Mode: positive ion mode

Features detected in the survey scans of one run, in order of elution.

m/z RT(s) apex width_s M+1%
378.835 1109 1.4e1 15 -
256.852 1109 1.2e1 6 -
221.086 1109 6.1e0 6 -
195.916 1110 1.2e1 24 -
161.973 1110 1.1e1 11 -
450.761 1111 1.1e1 6 -
480.694 1111 9.1e0 8 -
548.668 1111 9.1e0 6 -
437.737 1111 7.1e0 7 -
407.747 1111 7.1e0 5 -
125.965 1113 1.7e1 15 -
124.956 1113 1.3e1 13 -
101.937 1113 7.1e0 6 -
146.957 1115 1.4e1 6 -
178.990 1115 1.0e1 11 -
616.622 1115 4.1e0 7 -
403.740 1116 1.3e1 8 -
308.883 1116 6.1e0 9 -
723.558 1117 6.6e0 8 -
259.849 1118 1.7e1 11 -
306.893 1118 1.4e1 10 -
112.959 1118 8.1e0 7 -
156.961 1119 1.0e1 5 -
557.685 1119 5.1e0 10 -
767.502 1119 4.1e0 10 -
185.987 1120 1.6e1 12 -
385.839 1120 1.2e1 8 -
109.963 1120 6.1e0 7 -
195.992 1121 4.1e0 8 -
116.955 1122 1.2e1 11 -
583.650 1123 7.1e0 9 -
343.820 1123 7.1e0 7 -
155.970 1123 7.1e0 9 -
479.734 1123 6.3e0 8 -
223.066 1124 8.4e0 4 -
659.583 1124 4.1e0 6 -
163.940 1125 1.5e1 11 -
381.849 1126 1.3e1 9 -
405.740 1126 1.3e1 12 -
489.765 1126 8.1e0 7 -
138.968 1127 1.4e1 4 -
112.956 1129 9.1e0 12 -
100.509 1129 8.1e0 8 -
100.959 1130 1.4e1 6 -
103.963 1130 1.2e1 5 -
300.866 1130 1.0e1 5 -
155.972 1130 8.1e0 8 -
430.738 1130 6.1e0 10 -
433.738 1130 5.1e0 9 -
130.965 1132 1.3e1 7 -
259.843 1132 9.5e0 9 -
291.823 1133 1.3e1 7 -
142.962 1133 1.3e1 6 -
303.874 1133 9.5e0 8 -
223.060 1134 1.4e1 8 -
382.841 1134 1.0e1 7 -
107.948 1134 5.1e0 17 -
543.680 1134 3.0e0 8 -
108.963 1135 1.0e1 13 -
113.942 1135 8.2e0 7 -
153.129 1135 4.1e0 8 -
116.955 1136 1.6e1 7 -
435.748 1136 9.1e0 11 -
109.972 1137 6.2e0 21 -
110.979 1138 9.3e0 7 -
124.955 1138 5.1e0 11 -
302.857 1139 1.1e1 8 -
156.966 1139 1.1e1 12 -
329.845 1139 7.2e0 8 -
178.994 1139 7.1e0 3 -
158.005 1139 6.1e0 9 -
470.731 1139 5.1e0 12 -
185.990 1140 1.1e1 10 -
486.746 1140 7.1e0 8 -
648.575 1141 3.0e0 8 -
144.963 1142 1.8e1 12 -
113.940 1142 1.2e1 15 -
303.865 1142 1.2e1 7 -
223.059 1142 1.1e1 10 -
149.956 1142 9.1e0 8 -
147.953 1143 1.9e1 22 -
439.757 1143 5.1e0 8 -
138.973 1146 1.4e1 29 -
161.971 1146 1.3e1 7 -
135.947 1147 1.1e1 8 -
223.065 1148 1.9e1 7 -
130.966 1148 1.2e1 8 -
297.855 1148 8.1e0 14 -
108.959 1148 7.1e0 7 -
183.966 1149 1.0e1 10 -
105.961 1150 7.1e0 5 -
263.831 1150 6.1e0 4 -
281.053 1151 1.9e1 10 -
118.946 1152 7.1e0 12 -
116.952 1153 1.1e1 10 -
110.979 1153 9.1e0 8 -
159.964 1153 6.1e0 5 -
403.817 1153 6.1e0 10 -
155.967 1154 8.1e0 10 -
155.006 1155 7.1e0 6 -
244.892 1156 6.1e0 5 -
402.719 1156 4.7e0 8 -
421.919 1157 5.1e0 9 -
285.834 1159 1.4e1 6 -
117.982 1159 1.2e1 8 -
117.959 1160 1.4e1 8 -
729.537 1160 4.1e0 8 -
329.854 1161 6.1e0 8 -
419.893 1161 4.1e0 11 -
159.957 1162 1.0e1 8 -
223.992 1163 6.1e0 7 -
144.966 1164 2.0e1 7 -
156.965 1164 5.1e0 5 -
